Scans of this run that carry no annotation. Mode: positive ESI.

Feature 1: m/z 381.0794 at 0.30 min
<peaks>
[116.070,123]
[140.991,22]
[176.064,34]
[191.039,24]
[201.117,22]
[221.012,20]
[228.067,22]
[231.082,19]
[254.986,24]
[287.067,53]
[334.094,21]
[361.045,20]
[379.144,102]
[381.079,999]
</peaks>

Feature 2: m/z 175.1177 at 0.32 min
<peaks>
[86.955,24]
[102.057,40]
[116.067,138]
[129.014,35]
[129.099,45]
[130.049,39]
[130.095,85]
[130.124,25]
[132.066,35]
[145.027,149]
[147.046,30]
[156.042,29]
[172.007,36]
[175.116,999]
</peaks>

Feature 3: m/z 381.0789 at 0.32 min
<peaks>
[116.069,156]
[130.096,30]
[152.057,32]
[183.050,30]
[203.055,34]
[206.958,30]
[218.115,60]
[221.130,38]
[231.028,40]
[287.054,40]
[291.105,32]
[379.071,39]
[379.145,41]
[381.078,999]
</peaks>

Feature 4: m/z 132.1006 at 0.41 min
<peaks>
[84.938,123]
[86.095,999]
[88.037,53]
[116.027,72]
[128.056,72]
[132.099,232]
</peaks>

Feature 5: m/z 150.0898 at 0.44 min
<peaks>
[117.089,46]
[119.043,41]
[125.959,119]
[128.050,67]
[130.961,133]
[135.053,81]
[142.940,64]
[150.089,999]
</peaks>

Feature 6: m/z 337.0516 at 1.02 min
<peaks>
[109.100,58]
[121.070,64]
[147.043,97]
[156.982,60]
[174.964,50]
[233.046,50]
[276.873,87]
[277.968,56]
[281.054,52]
[282.032,50]
[307.189,52]
[319.035,121]
[327.137,60]
[337.052,999]
</peaks>

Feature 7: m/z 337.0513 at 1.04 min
<peaks>
[95.081,45]
[144.079,39]
[217.946,37]
[227.069,43]
[235.004,55]
[246.995,37]
[278.071,56]
[279.011,39]
[294.915,47]
[296.952,40]
[318.097,47]
[319.038,56]
[329.003,47]
[337.052,999]
</peaks>

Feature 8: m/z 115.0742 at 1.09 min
<peaks>
[74.929,49]
[90.946,50]
[97.065,95]
[115.074,999]
</peaks>

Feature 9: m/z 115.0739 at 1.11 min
<peaks>
[79.052,70]
[90.948,203]
[91.949,46]
[97.062,352]
[98.062,57]
[108.953,49]
[115.074,999]
</peaks>

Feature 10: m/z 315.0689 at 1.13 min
<peaks>
[77.035,42]
[101.015,37]
[105.031,999]
[106.040,87]
[123.043,151]
[129.019,102]
[193.029,42]
[195.051,30]
[212.030,30]
[222.993,37]
[271.972,35]
[297.066,70]
[297.100,55]
[298.058,38]
</peaks>

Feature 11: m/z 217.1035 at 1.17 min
<peaks>
[98.974,72]
[105.032,172]
[113.963,38]
[130.078,40]
[132.976,27]
[156.983,56]
[157.068,56]
[173.061,38]
[192.989,49]
[201.003,60]
[206.980,83]
[217.104,999]
</peaks>

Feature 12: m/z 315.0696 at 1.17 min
<peaks>
[101.021,81]
[105.033,999]
[106.036,169]
[123.042,92]
[129.027,62]
[147.028,164]
[156.097,48]
[157.081,83]
[165.043,48]
[173.139,48]
[252.059,78]
[255.001,52]
[297.062,78]
[313.087,52]
</peaks>

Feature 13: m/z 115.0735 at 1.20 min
<peaks>
[97.062,454]
[98.067,21]
[115.074,999]
</peaks>

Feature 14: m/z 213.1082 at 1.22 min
<peaks>
[89.060,79]
[90.945,90]
[98.973,45]
[153.038,72]
[180.121,158]
[195.126,83]
[195.152,53]
[213.107,999]
</peaks>

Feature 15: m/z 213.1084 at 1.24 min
<peaks>
[143.040,67]
[195.042,101]
[200.959,94]
[213.111,999]
</peaks>

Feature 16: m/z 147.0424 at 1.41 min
<peaks>
[85.063,199]
[91.055,57]
[115.073,40]
[119.046,368]
[147.042,999]
</peaks>

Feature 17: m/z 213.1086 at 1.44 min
<peaks>
[91.052,33]
[101.002,30]
[125.985,89]
[142.122,30]
[147.043,42]
[149.131,42]
[162.036,52]
[165.034,25]
[169.068,33]
[170.067,41]
[191.995,34]
[195.106,33]
[213.110,999]
</peaks>

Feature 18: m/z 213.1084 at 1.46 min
<peaks>
[143.993,26]
[155.109,35]
[161.053,34]
[168.049,24]
[171.150,21]
[173.987,30]
[175.965,27]
[177.053,72]
[178.064,37]
[189.063,33]
[194.164,17]
[195.014,25]
[195.132,31]
[213.109,999]
</peaks>

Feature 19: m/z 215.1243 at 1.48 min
<peaks>
[74.978,121]
[93.043,65]
[95.083,83]
[111.073,65]
[120.004,158]
[178.985,76]
[193.985,76]
[213.110,83]
[215.127,999]
</peaks>

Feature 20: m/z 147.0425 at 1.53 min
<peaks>
[91.055,68]
[113.965,55]
[119.048,139]
[119.077,62]
[131.975,139]
[132.077,92]
[147.043,999]
</peaks>

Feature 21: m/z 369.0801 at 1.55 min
<peaks>
[86.096,118]
[109.025,114]
[117.032,118]
[145.032,199]
[149.058,126]
[161.013,126]
[177.054,999]
[178.057,166]
[263.129,89]
[281.147,102]
[291.119,97]
[292.044,158]
[316.060,110]
[367.143,93]
</peaks>

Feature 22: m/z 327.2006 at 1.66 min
<peaks>
[81.068,109]
[89.060,519]
[91.073,133]
[107.083,128]
[130.976,114]
[133.084,999]
[139.092,114]
[177.110,314]
[183.098,119]
[197.107,109]
[221.135,157]
[239.144,133]
[240.161,114]
[327.202,747]
</peaks>

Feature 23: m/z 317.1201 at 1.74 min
<peaks>
[104.940,112]
[105.031,480]
[106.036,151]
[111.115,124]
[120.078,128]
[129.016,105]
[150.061,120]
[160.905,108]
[169.118,178]
[170.124,112]
[259.107,116]
[263.001,108]
[276.038,112]
[317.121,999]
</peaks>

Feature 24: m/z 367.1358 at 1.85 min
<peaks>
[120.050,102]
[126.997,124]
[127.037,97]
[127.116,102]
[145.052,93]
[170.995,97]
[185.045,106]
[193.135,106]
[229.037,97]
[235.092,102]
[263.129,393]
[349.126,115]
[365.115,119]
[367.133,999]
</peaks>

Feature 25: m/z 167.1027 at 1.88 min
<peaks>
[79.054,78]
[81.034,61]
[83.944,40]
[108.075,64]
[125.098,55]
[144.056,101]
[149.096,32]
[165.087,101]
[167.102,999]
</peaks>

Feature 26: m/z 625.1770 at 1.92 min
<peaks>
[303.052,451]
[325.069,469]
[337.068,517]
[355.076,999]
[367.082,557]
[409.086,486]
[451.101,372]
[469.106,495]
[487.127,570]
[505.127,377]
[571.141,500]
[607.160,377]
[608.164,486]
[625.169,622]
</peaks>

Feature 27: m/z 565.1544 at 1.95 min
<peaks>
[145.031,251]
[177.053,999]
[256.068,251]
[283.069,295]
[284.071,285]
[285.064,231]
[309.070,217]
[313.071,891]
[337.070,241]
[367.078,221]
[415.099,418]
[433.109,763]
[434.109,354]
[565.147,541]
</peaks>

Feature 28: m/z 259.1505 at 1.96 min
<peaks>
[151.059,112]
[161.045,60]
[176.173,83]
[177.106,56]
[195.099,66]
[197.070,53]
[201.937,60]
[230.058,73]
[259.152,999]
</peaks>

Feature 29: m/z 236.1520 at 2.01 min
<peaks>
[119.049,86]
[135.055,65]
[143.066,94]
[155.089,164]
[156.096,70]
[164.095,449]
[168.199,78]
[173.056,76]
[173.101,999]
[182.109,68]
[184.810,91]
[201.079,143]
[219.087,120]
[228.063,78]
</peaks>

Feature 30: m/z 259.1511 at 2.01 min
<peaks>
[102.968,94]
[111.116,110]
[120.077,86]
[141.087,82]
[143.103,94]
[145.050,114]
[159.022,98]
[187.099,98]
[188.110,94]
[215.058,86]
[225.115,86]
[233.095,90]
[243.081,86]
[259.147,999]
</peaks>

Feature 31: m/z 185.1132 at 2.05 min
<peaks>
[111.114,68]
[125.057,104]
[127.095,36]
[138.064,88]
[147.048,85]
[151.110,59]
[155.969,94]
[162.007,72]
[164.095,81]
[179.023,91]
[181.944,36]
[185.113,999]
</peaks>

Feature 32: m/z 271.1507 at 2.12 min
<peaks>
[97.065,35]
[108.089,27]
[123.072,32]
[149.055,56]
[191.088,45]
[200.070,44]
[202.063,38]
[212.126,45]
[235.090,26]
[249.101,35]
[251.070,53]
[267.098,27]
[269.139,32]
[271.149,999]
</peaks>

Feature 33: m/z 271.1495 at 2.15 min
<peaks>
[79.051,23]
[84.951,20]
[107.047,20]
[112.983,20]
[143.083,21]
[179.063,28]
[189.080,28]
[229.076,38]
[237.099,19]
[247.087,124]
[248.086,36]
[261.101,21]
[269.136,72]
[271.150,999]
</peaks>

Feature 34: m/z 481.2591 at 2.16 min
<peaks>
[132.097,64]
[136.033,74]
[138.969,56]
[167.109,56]
[205.039,56]
[219.066,97]
[319.151,56]
[337.085,71]
[338.920,61]
[379.942,66]
[406.102,112]
[458.801,74]
[479.242,69]
[481.261,999]
</peaks>

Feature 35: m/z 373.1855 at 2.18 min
<peaks>
[91.053,241]
[147.041,209]
[163.053,132]
[181.909,100]
[186.087,164]
[207.067,154]
[229.077,241]
[242.042,132]
[247.082,999]
[258.091,118]
[265.099,127]
[322.061,132]
[347.086,168]
[355.132,150]
</peaks>

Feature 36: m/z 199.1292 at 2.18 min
<peaks>
[81.070,99]
[98.969,115]
[105.071,119]
[107.083,259]
[107.098,115]
[109.063,78]
[121.102,119]
[123.073,115]
[127.056,99]
[127.091,111]
[164.068,152]
[176.016,90]
[181.118,107]
[199.129,999]
</peaks>

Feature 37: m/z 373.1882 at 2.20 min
<peaks>
[105.033,108]
[113.022,133]
[127.038,108]
[155.003,133]
[175.039,112]
[185.063,120]
[199.129,116]
[207.000,137]
[229.067,120]
[247.086,999]
[254.043,149]
[289.892,116]
[371.105,120]
[373.184,145]
</peaks>

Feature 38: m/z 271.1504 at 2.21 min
<peaks>
[107.084,13]
[109.102,13]
[113.960,15]
[133.024,21]
[133.095,27]
[143.102,17]
[166.992,21]
[177.000,16]
[179.011,19]
[199.066,18]
[208.074,28]
[247.081,32]
[257.163,17]
[271.152,999]
</peaks>

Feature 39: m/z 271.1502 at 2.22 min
<peaks>
[95.049,15]
[115.019,21]
[145.117,20]
[167.054,12]
[169.008,19]
[169.027,12]
[175.112,12]
[183.056,21]
[229.070,33]
[247.084,86]
[252.088,17]
[265.117,13]
[269.281,11]
[271.149,999]
</peaks>

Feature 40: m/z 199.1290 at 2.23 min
<peaks>
[103.052,62]
[105.069,149]
[107.074,80]
[116.976,80]
[127.068,80]
[141.092,84]
[147.108,73]
[165.128,131]
[170.128,98]
[177.966,98]
[180.135,113]
[181.111,145]
[195.047,102]
[199.129,999]
</peaks>

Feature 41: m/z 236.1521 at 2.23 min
<peaks>
[87.078,69]
[109.102,77]
[138.056,77]
[145.068,307]
[163.092,67]
[164.096,338]
[166.093,63]
[173.100,999]
[175.095,81]
[183.066,200]
[189.032,104]
[201.080,81]
[202.074,73]
[219.088,192]
</peaks>

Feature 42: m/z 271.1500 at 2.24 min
<peaks>
[109.097,13]
[189.094,12]
[191.054,14]
[196.044,14]
[207.054,14]
[213.085,11]
[216.115,12]
[229.072,32]
[230.075,11]
[247.083,56]
[250.019,12]
[258.091,13]
[269.137,12]
[271.150,999]
</peaks>

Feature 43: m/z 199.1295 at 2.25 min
<peaks>
[99.079,52]
[105.070,55]
[107.083,52]
[122.105,44]
[123.085,63]
[133.018,69]
[135.073,47]
[140.111,74]
[152.117,102]
[161.079,107]
[163.108,121]
[165.130,104]
[181.120,110]
[199.131,999]
</peaks>

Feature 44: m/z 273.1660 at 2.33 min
<peaks>
[271.150,136]
[273.166,999]
</peaks>

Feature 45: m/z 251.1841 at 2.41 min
<peaks>
[99.074,66]
[115.073,171]
[117.089,999]
[118.094,71]
[120.068,77]
[135.098,123]
[155.030,86]
[166.090,66]
[175.130,314]
[184.064,83]
[189.964,94]
[229.072,86]
[233.170,68]
[251.183,534]
</peaks>

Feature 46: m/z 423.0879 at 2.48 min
<peaks>
[121.026,73]
[139.044,91]
[191.066,85]
[223.133,82]
[255.093,100]
[306.054,79]
[308.072,85]
[362.131,85]
[379.114,282]
[379.210,94]
[380.114,100]
[387.161,103]
[421.250,91]
[423.091,999]
</peaks>

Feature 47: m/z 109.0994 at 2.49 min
<peaks>
[81.067,50]
[90.947,53]
[109.099,999]
</peaks>

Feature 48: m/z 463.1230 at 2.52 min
<peaks>
[298.047,323]
[313.069,926]
[314.077,335]
[328.063,460]
[343.081,892]
[344.084,341]
[367.084,615]
[397.095,277]
[409.095,308]
[427.101,341]
[428.103,326]
[445.116,676]
[446.116,238]
[463.127,999]
</peaks>

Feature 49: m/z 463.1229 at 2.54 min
<peaks>
[313.072,907]
[325.069,229]
[328.059,215]
[343.083,999]
[344.088,199]
[353.099,224]
[364.060,172]
[367.085,267]
[368.086,237]
[379.082,215]
[397.098,197]
[427.106,374]
[445.114,983]
[463.119,617]
</peaks>

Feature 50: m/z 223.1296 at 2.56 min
<peaks>
[107.086,109]
[115.999,92]
[121.024,109]
[127.111,63]
[135.114,92]
[145.099,80]
[148.081,113]
[157.097,105]
[159.006,76]
[165.088,130]
[181.084,76]
[183.096,59]
[223.127,999]
</peaks>

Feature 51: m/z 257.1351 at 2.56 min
<peaks>
[79.052,164]
[93.072,76]
[149.095,88]
[158.988,97]
[175.147,71]
[191.083,97]
[198.041,139]
[219.011,55]
[237.070,155]
[239.146,105]
[248.873,92]
[255.121,101]
[257.134,999]
</peaks>

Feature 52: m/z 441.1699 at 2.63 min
<peaks>
[93.073,123]
[121.097,101]
[147.053,114]
[149.056,105]
[150.083,149]
[217.033,153]
[288.083,188]
[289.045,219]
[301.129,127]
[303.088,140]
[398.185,162]
[398.724,162]
[439.154,162]
[441.169,999]
</peaks>

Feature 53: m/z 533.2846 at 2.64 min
<peaks>
[91.054,107]
[137.048,81]
[145.020,88]
[160.075,159]
[172.064,104]
[175.036,94]
[177.003,110]
[205.149,114]
[206.047,143]
[271.050,101]
[280.174,84]
[304.048,81]
[409.073,91]
[533.280,999]
</peaks>

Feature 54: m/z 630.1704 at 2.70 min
<peaks>
[153.013,233]
[177.055,174]
[178.058,188]
[254.008,129]
[263.063,143]
[303.086,999]
[304.083,366]
[377.048,219]
[395.058,157]
[432.135,150]
[449.144,303]
[455.060,157]
[476.109,400]
[477.112,209]
</peaks>

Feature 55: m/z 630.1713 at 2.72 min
<peaks>
[85.027,220]
[129.054,254]
[153.015,183]
[177.053,304]
[301.066,174]
[303.086,999]
[304.091,251]
[331.108,199]
[337.053,192]
[359.048,180]
[377.053,239]
[449.142,276]
[465.153,205]
[476.118,186]
</peaks>

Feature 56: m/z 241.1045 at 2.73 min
<peaks>
[128.067,78]
[149.043,54]
[177.052,57]
[201.046,38]
[223.127,43]
[238.030,35]
[241.101,999]
</peaks>

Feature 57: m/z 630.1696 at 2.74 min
<peaks>
[85.025,156]
[147.063,101]
[153.018,288]
[286.048,101]
[301.076,137]
[303.087,999]
[325.070,109]
[331.096,246]
[377.057,246]
[431.127,162]
[465.140,311]
[476.110,154]
[477.124,172]
[630.165,187]
</peaks>

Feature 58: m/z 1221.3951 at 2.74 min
<peaks>
[177.054,86]
[195.025,65]
[301.070,502]
[302.073,74]
[303.086,999]
[304.088,140]
[413.122,65]
[431.132,69]
[449.144,306]
[463.124,152]
[465.138,239]
[609.180,280]
[611.199,288]
[612.205,69]
</peaks>

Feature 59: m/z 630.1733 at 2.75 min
<peaks>
[85.027,150]
[153.015,245]
[177.053,184]
[303.085,999]
[304.087,323]
[341.034,103]
[359.040,217]
[377.053,317]
[396.072,99]
[449.142,110]
[465.135,193]
[476.110,231]
[477.120,128]
[630.173,248]
</peaks>

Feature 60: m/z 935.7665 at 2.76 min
<peaks>
[153.015,284]
[177.047,180]
[301.070,190]
[303.087,999]
[341.033,209]
[344.018,134]
[359.043,207]
[377.055,226]
[395.070,234]
[449.139,138]
[450.139,142]
[503.084,140]
[667.158,349]
[685.161,169]
</peaks>

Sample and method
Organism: Citrus sinensis
Mass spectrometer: maXis 4G
Study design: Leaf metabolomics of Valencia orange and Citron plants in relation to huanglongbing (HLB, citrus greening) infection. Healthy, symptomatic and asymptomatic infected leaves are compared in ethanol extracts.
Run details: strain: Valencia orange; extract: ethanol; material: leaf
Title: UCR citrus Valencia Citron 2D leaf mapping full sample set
